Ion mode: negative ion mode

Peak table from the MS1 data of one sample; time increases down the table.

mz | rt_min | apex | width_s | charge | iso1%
188.882 | 18.01 | 4.0e1 | 16 | - | -
635.535 | 18.01 | 3.9e1 | 15 | - | -
436.659 | 18.01 | 3.7e1 | 27 | - | -
143.894 | 18.01 | 3.6e1 | 16 | - | -
148.896 | 18.01 | 3.6e1 | 21 | - | -
769.426 | 18.01 | 3.0e1 | 7 | - | -
142.891 | 18.01 | 2.9e1 | 13 | - | -
439.657 | 18.03 | 4.1e1 | 8 | - | -
737.454 | 18.03 | 4.1e1 | 12 | - | -
355.709 | 18.03 | 4.1e1 | 9 | - | -
403.699 | 18.03 | 3.7e1 | 20 | - | -
214.821 | 18.03 | 3.7e1 | 12 | - | -
184.885 | 18.03 | 3.3e1 | 12 | - | -
541.583 | 18.03 | 3.1e1 | 5 | - | -
192.883 | 18.03 | 3.0e1 | 23 | - | -
806.399 | 18.03 | 3.0e1 | 8 | - | -
694.459 | 18.03 | 2.7e1 | 9 | - | -
103.916 | 18.03 | 2.5e1 | 10 | - | -
577.544 | 18.04 | 3.4e1 | 6 | - | -
802.378 | 18.04 | 3.4e1 | 7 | - | -
657.476 | 18.04 | 2.9e1 | 18 | - | -
443.662 | 18.06 | 4.2e1 | 15 | - | -
296.779 | 18.06 | 3.9e1 | 15 | - | -
399.703 | 18.06 | 3.9e1 | 7 | - | -
456.663 | 18.06 | 3.8e1 | 14 | - | -
215.819 | 18.06 | 3.7e1 | 18 | - | -
249.807 | 18.06 | 3.1e1 | 6 | - | -
475.644 | 18.06 | 2.9e1 | 8 | - | -
688.469 | 18.06 | 2.8e1 | 7 | - | -
616.531 | 18.06 | 2.5e1 | 11 | - | -
507.598 | 18.08 | 4.1e1 | 13 | - | -
761.425 | 18.08 | 3.6e1 | 12 | - | -
602.561 | 18.08 | 3.5e1 | 14 | - | -
675.587 | 18.08 | 3.3e1 | 4 | - | -
766.427 | 18.08 | 3.1e1 | 5 | - | -
190.921 | 18.09 | 3.8e1 | 9 | - | -
503.592 | 18.09 | 3.5e1 | 10 | - | -
355.705 | 18.09 | 3.2e1 | 12 | - | -
240.853 | 18.09 | 3.2e1 | 6 | - | -
740.463 | 18.11 | 4.1e1 | 8 | - | -
